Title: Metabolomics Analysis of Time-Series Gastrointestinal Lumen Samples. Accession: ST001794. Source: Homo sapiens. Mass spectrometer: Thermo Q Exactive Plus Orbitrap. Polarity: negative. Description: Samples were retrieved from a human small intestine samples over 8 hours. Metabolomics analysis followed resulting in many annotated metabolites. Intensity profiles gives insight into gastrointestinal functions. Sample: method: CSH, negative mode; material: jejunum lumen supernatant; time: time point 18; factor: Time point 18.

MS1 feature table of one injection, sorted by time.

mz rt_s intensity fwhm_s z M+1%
135.034 544 2.4e5 5 - -
212.048 544 1.8e5 5 - -
156.980 544 1.4e5 3 - -
482.331 544 1.2e5 2 - -
143.990 544 7.3e4 8 - -
118.028 544 2.4e5 5 - -
412.916 544 1.2e5 7 - -
294.179 544 7.0e4 4 - -
522.950 544 6.3e4 3 - -
374.013 544 7.0e4 16 - -
118.968 545 1.4e5 5 - -
129.091 545 7.0e4 23 - -
256.956 545 6.9e4 5 - -
426.932 546 2.2e5 20 - -
213.132 546 1.4e5 6 - -
500.915 546 7.1e4 28 - -
140.985 547 2.5e5 8 - -
135.034 547 2.3e5 3 - -
427.017 547 1.3e5 17 - -
270.974 547 1.2e5 8 - -
218.962 547 7.2e4 3 - -
160.972 547 6.3e4 10 - -
220.959 547 7.1e4 5 - -
138.018 547 6.9e4 14 - -
362.980 547 7.2e4 6 - -
116.024 547 7.1e4 13 - -
211.225 548 2.5e5 3 - -
212.052 548 2.2e5 9 - -
233.154 548 6.3e4 3 - -
820.640 548 1.4e5 5 - -
795.594 548 1.3e5 5 - -
394.287 548 1.2e5 2 - -
508.374 548 1.2e5 3 - -
508.348 548 6.8e4 5 - -
141.009 549 2.2e5 4 - -
507.374 549 1.7e5 3 - -
379.267 549 1.2e5 16 - -
154.995 549 1.1e5 14 - -
347.010 549 6.7e4 17 - -
316.977 549 6.3e4 5 - -
777.590 550 1.5e5 8 - -
135.034 550 2.3e5 3 - -
404.951 550 1.2e5 7 - -
212.103 550 1.1e5 3 - -
280.977 550 6.3e4 6 - -
465.323 551 1.3e5 2 - -
297.997 551 7.4e4 3 - -
262.975 551 1.2e5 2 - -
137.026 552 2.6e5 8 - -
212.047 552 1.8e5 4 - -
158.978 552 7.8e4 3 - -
239.095 552 7.2e4 4 - -
157.011 552 6.7e4 12 - -
203.022 552 6.6e4 9 - -
143.020 553 2.6e5 39 - -
148.112 553 1.6e5 3 - -
256.956 553 7.5e4 15 - -
292.010 553 6.7e4 7 - -
292.890 553 2.4e5 12 - -
141.046 553 2.4e5 10 - -
140.983 553 2.0e5 6 - -
141.009 553 2.0e5 3 - -
212.927 554 2.5e5 4 - -
396.930 554 2.4e5 16 - -
537.015 554 1.2e5 11 - -
445.353 554 7.3e4 9 - -
116.971 554 3.6e5 57 - -
141.023 554 2.2e5 2 - -
450.314 554 1.4e5 5 - -
522.999 554 1.2e5 7 - -
219.006 554 6.7e4 9 - -
139.005 555 3.7e5 14 - -
478.932 555 6.6e4 6 - -
282.251 555 6.4e4 6 - -
213.134 555 1.6e5 10 - -
129.054 555 7.7e4 13 - -
280.977 555 6.3e4 2 - -
211.227 556 1.7e5 5 - -
279.232 556 6.6e4 5 - -
256.235 556 2.4e5 5 - -
434.980 556 7.5e4 10 - -
483.326 557 1.7e5 4 - -
362.981 557 1.4e5 5 - -
146.964 557 1.0e5 2 - -
215.080 557 1.0e5 7 - -
334.106 557 9.6e4 6 - -
232.964 557 6.3e4 11 - -
278.938 557 1.0e5 3 - -
262.020 558 2.4e5 8 - -
212.052 558 2.2e5 7 - -
176.948 558 1.4e5 2 - -
274.971 558 7.0e4 13 - -
404.896 558 1.7e5 3 - -
155.945 558 1.6e5 7 - -
500.914 558 1.4e5 2 - -
218.962 558 7.0e4 8 - -
119.024 558 6.4e4 6 - -
316.923 559 7.1e4 10 - -
212.096 559 2.2e5 18 - -
210.931 559 1.7e5 8 - -
233.923 559 1.7e5 5 - -
227.201 560 1.3e5 7 - -
577.413 560 1.5e5 9 - -
820.640 560 1.5e5 3 - -
297.996 560 1.1e5 8 - -
140.985 561 2.7e5 9 - -
141.047 561 2.1e5 4 - -
420.322 562 1.0e5 14 - -
262.975 562 7.7e4 7 - -
129.091 562 7.3e4 12 - -
468.969 562 6.3e4 5 - -
215.081 562 7.2e4 7 - -
141.022 563 2.1e5 19 - -
370.243 563 1.3e5 3 - -
141.052 564 3.0e5 46 - -
143.020 564 2.6e5 10 - -
362.981 564 1.3e5 7 - -
363.256 564 1.2e5 3 - -
135.034 565 2.6e5 10 - -
141.045 565 2.4e5 18 - -
278.938 565 1.3e5 6 - -
820.641 565 7.4e4 5 - -
705.550 565 6.5e4 5 - -
365.266 565 6.5e4 5 - -
426.981 565 1.9e5 4 - -
213.135 565 1.5e5 3 - -
214.127 565 6.7e4 4 - -
463.011 565 2.0e5 3 - -
213.133 565 1.6e5 9 - -
414.886 565 1.2e5 9 - -
405.303 565 6.5e4 9 - -
211.226 566 3.0e5 3 - -
269.088 566 1.7e5 2 - -
137.026 566 2.9e5 3 - -
212.103 566 1.4e5 5 - -
212.048 566 1.4e5 5 - -
347.010 566 7.6e4 9 - -
434.980 566 6.5e4 12 - -
141.021 567 2.1e5 17 - -
316.984 567 1.5e5 2 - -
227.201 567 1.2e5 6 - -
220.019 567 1.1e5 6 - -
325.183 567 2.0e5 32 - -
494.919 567 1.3e5 7 - -
297.152 567 1.2e5 4 - -
387.061 567 1.2e5 22 - -
470.267 567 6.9e4 14 - -
234.981 567 6.8e4 4 - -
125.042 567 6.5e4 5 - -
523.000 568 1.3e5 3 - -
238.968 568 7.4e4 3 - -
297.997 568 6.4e4 3 - -
142.039 568 6.6e4 3 - -
135.034 568 2.4e5 10 - -
316.977 569 1.7e5 2 - -
508.349 570 6.9e4 3 - -
140.984 570 2.7e5 10 - -
176.948 570 1.3e5 6 - -
795.592 570 1.2e5 12 - -
212.930 570 6.3e4 4 - -
139.005 571 3.8e5 7 - -
212.045 571 1.7e5 2 - -
220.019 572 7.6e4 14 - -
231.978 572 6.5e4 10 - -
383.173 572 1.6e5 3 - -
215.009 572 1.6e5 4 - -
233.154 572 6.6e4 4 - -
215.080 572 7.1e4 7 - -
297.997 572 6.5e4 9 - -
137.026 573 2.8e5 5 - -
141.009 573 2.2e5 10 - -
166.992 573 6.7e4 5 - -
203.989 573 6.3e4 4 - -
465.326 573 7.5e4 11 - -
242.984 574 7.2e4 4 - -
232.978 574 1.8e5 5 - -
280.978 575 6.6e4 5 - -
118.028 575 2.3e5 3 - -
171.138 575 1.9e5 14 - -
300.911 575 1.3e5 6 - -
138.018 575 1.3e5 2 - -
316.983 576 1.6e5 3 - -
374.013 576 1.2e5 10 - -
394.262 576 7.1e4 10 - -
246.980 576 7.0e4 11 - -
129.054 576 6.4e4 19 - -
212.051 576 2.2e5 4 - -
272.095 576 6.7e4 7 - -
211.227 577 2.4e5 3 - -
163.111 577 2.2e5 30 - -
445.353 577 1.2e5 5 - -
128.003 577 2.1e5 5 - -
439.282 577 1.6e5 7 - -
210.931 577 1.4e5 3 - -
136.990 577 1.4e5 6 - -
370.243 577 6.4e4 5 - -
379.267 578 2.4e5 3 - -
292.891 578 1.7e5 10 - -
577.413 578 1.5e5 3 - -
270.974 578 7.3e4 20 - -
143.020 578 2.7e5 8 - -
159.977 578 1.1e5 7 - -
220.995 579 1.8e5 4 - -
412.917 579 1.6e5 12 - -
154.995 579 7.2e4 21 - -
316.984 579 1.7e5 4 - -
414.998 579 6.3e4 6 - -
394.262 580 1.3e5 6 - -
116.927 580 1.5e5 2 - -
254.960 581 5.9e5 206 - -
213.135 581 1.7e5 8 - -
262.926 581 1.3e5 13 - -
146.023 581 6.9e4 25 - -
238.968 581 6.5e4 8 - -
366.992 581 3.8e5 152 - -
135.034 581 2.4e5 8 - -
470.267 581 7.9e4 20 - -
363.256 581 7.8e4 7 - -
218.005 581 4.9e5 205 - -
492.361 581 2.3e5 8 - -
284.267 581 2.0e5 3 - -
212.051 581 1.8e5 5 - -
322.947 581 1.8e5 7 - -
497.001 581 1.5e5 5 - -
469.210 581 6.4e4 8 - -
141.009 582 2.3e5 16 - -
143.990 582 1.3e5 5 - -
156.942 582 7.4e4 11 - -
705.551 582 7.3e4 17 - -
166.992 582 6.5e4 5 - -
478.932 582 6.4e4 6 - -
405.303 582 6.4e4 13 - -
140.985 582 3.5e5 11 - -
434.337 582 2.2e5 10 - -
256.956 582 1.8e5 2 - -
409.244 582 1.7e5 10 - -
213.021 582 1.5e5 11 - -
278.938 582 1.5e5 2 - -
347.010 582 1.5e5 4 - -
508.984 582 7.7e4 9 - -
777.591 582 6.9e4 7 - -
146.964 582 6.8e4 4 - -
242.985 582 6.5e4 8 - -
212.099 583 2.1e5 3 - -
404.950 583 1.4e5 3 - -
194.938 583 6.5e4 8 - -
212.045 583 1.4e5 3 - -
292.945 583 7.1e4 8 - -
332.269 584 7.0e4 3 - -
127.036 584 6.5e4 15 - -
158.978 585 7.7e4 5 - -
282.251 585 1.4e5 2 - -
211.066 585 6.5e4 4 - -
213.133 586 1.5e5 10 - -
154.995 586 1.1e5 3 - -
173.117 586 6.3e4 2 - -
233.154 586 6.3e4 5 - -
135.034 586 2.4e5 5 - -
316.977 586 1.4e5 7 - -
314.927 587 3.6e5 186 - -
186.112 587 2.4e5 3 - -
396.970 587 1.3e5 5 - -
118.028 587 2.0e5 3 - -
382.914 587 1.8e5 3 - -
118.968 588 1.7e5 3 - -
577.413 588 1.4e5 3 - -
370.243 588 1.4e5 2 - -
403.305 588 6.6e4 3 - -
137.026 588 2.5e5 19 - -
212.052 588 2.1e5 16 - -
212.041 588 7.6e4 4 - -
212.048 588 1.8e5 12 - -
212.103 588 1.5e5 3 - -
235.979 588 1.1e5 44 - -
469.210 589 6.7e4 3 - -
217.038 589 1.7e5 5 - -
269.088 589 1.5e5 5 - -
370.868 589 7.7e4 11 - -
508.984 589 7.5e4 6 - -
302.088 589 7.1e4 7 - -
231.978 590 1.2e5 2 - -
212.926 590 3.0e5 6 - -
211.226 590 2.6e5 8 - -
135.034 590 2.3e5 8 - -
486.899 590 1.5e5 6 - -
218.962 591 1.2e5 5 - -
156.980 591 1.5e5 2 - -
414.886 592 1.1e5 13 - -
266.962 592 6.7e4 16 - -
468.968 592 1.3e5 4 - -
819.638 593 2.8e5 9 1 54
795.593 593 1.8e5 5 - -
337.235 593 1.4e5 5 - -
445.353 593 7.7e4 14 - -
297.152 593 7.4e4 20 - -
126.091 593 1.5e5 3 - -
141.045 594 2.9e5 15 - -
448.995 594 2.2e5 10 - -
240.944 594 2.1e5 6 - -
140.986 594 1.7e5 3 - -
213.135 594 1.6e5 2 - -
248.996 594 1.7e5 6 - -
138.018 594 1.4e5 6 - -
522.951 594 6.5e4 2 - -
297.997 594 6.3e4 5 - -
246.980 595 1.2e5 7 - -
370.243 595 7.7e4 3 - -
352.977 595 1.5e5 8 - -
140.984 595 2.8e5 3 - -
363.256 595 1.0e5 16 - -
382.914 596 1.5e5 4 - -
215.081 597 1.1e5 7 - -
272.095 598 7.3e4 8 - -
344.929 598 2.4e5 6 - -
141.009 598 2.3e5 2 - -
500.914 598 6.9e4 3 - -
336.909 599 1.8e5 7 - -
141.022 599 2.2e5 10 - -
482.332 599 1.2e5 10 - -
274.971 599 7.1e4 4 - -
220.019 599 1.4e5 4 - -
434.980 600 1.2e5 5 - -
129.091 600 1.2e5 11 - -
322.893 600 6.6e4 7 - -
507.373 600 2.2e5 4 - -
146.023 600 7.5e4 22 - -
455.249 600 7.0e4 6 - -
212.096 601 2.5e5 40 - -
141.021 601 2.2e5 7 - -
199.169 601 1.3e5 4 - -
394.262 601 1.1e5 3 - -
119.024 601 6.7e4 14 - -
212.926 601 2.9e5 4 - -
211.227 601 2.6e5 3 - -
370.868 601 1.2e5 9 - -
166.992 601 6.5e4 5 - -
430.968 601 6.3e4 5 - -
135.034 602 2.4e5 6 - -
280.978 602 1.8e5 2 - -
300.911 602 7.8e4 17 - -
146.964 602 6.9e4 4 - -
138.018 602 6.4e4 5 - -
141.009 602 2.5e5 19 - -
213.015 602 6.4e4 15 - -
359.152 603 1.5e5 3 - -
508.984 603 7.7e4 12 - -
172.953 603 6.7e4 5 - -
234.920 604 1.8e5 4 - -
262.926 604 6.7e4 7 - -
347.010 604 1.2e5 3 - -
143.990 604 1.2e5 4 - -
215.081 604 7.3e4 7 - -
551.031 604 6.4e4 3 - -
141.021 605 2.5e5 12 - -
118.028 605 2.3e5 7 - -
365.266 605 1.3e5 7 - -
154.995 605 1.1e5 5 - -
500.915 605 7.8e4 9 - -
127.036 605 7.4e4 5 - -
341.127 605 6.8e4 4 - -
234.981 605 6.3e4 5 - -
137.026 606 2.4e5 7 - -
394.287 606 2.1e5 4 - -
404.950 606 1.3e5 5 - -
470.267 606 7.3e4 2 - -
420.322 606 1.7e5 3 - -
118.968 606 1.6e5 2 - -
270.974 606 1.2e5 10 - -
129.054 606 6.8e4 25 - -
522.951 607 8.3e4 3 - -
132.055 607 6.8e4 3 - -
282.251 607 7.1e4 5 - -
217.007 607 6.6e4 3 - -
140.984 608 3.1e5 10 - -
135.034 608 2.4e5 5 - -
159.977 608 1.1e5 39 - -
226.090 609 1.6e5 6 - -
316.977 609 7.1e4 7 - -
234.981 609 6.6e4 3 - -
530.998 609 6.6e4 9 - -
337.235 609 7.1e4 6 - -
292.945 609 7.8e4 3 - -
396.970 610 7.6e4 9 - -
414.998 610 1.3e5 6 - -
322.947 610 1.2e5 25 - -
141.010 611 2.2e5 4 - -
194.987 611 1.9e5 7 - -
173.117 611 1.2e5 4 - -
480.988 611 7.8e4 12 - -
341.126 611 6.7e4 4 - -
211.226 611 2.9e5 3 - -
212.926 611 2.7e5 10 - -
334.105 611 1.3e5 4 - -
300.911 611 7.0e4 7 - -
135.034 612 2.5e5 4 - -
262.020 612 2.4e5 4 - -
418.966 612 1.6e5 4 - -
286.911 612 1.6e5 5 - -
156.942 612 1.4e5 4 - -
394.262 612 1.3e5 4 - -
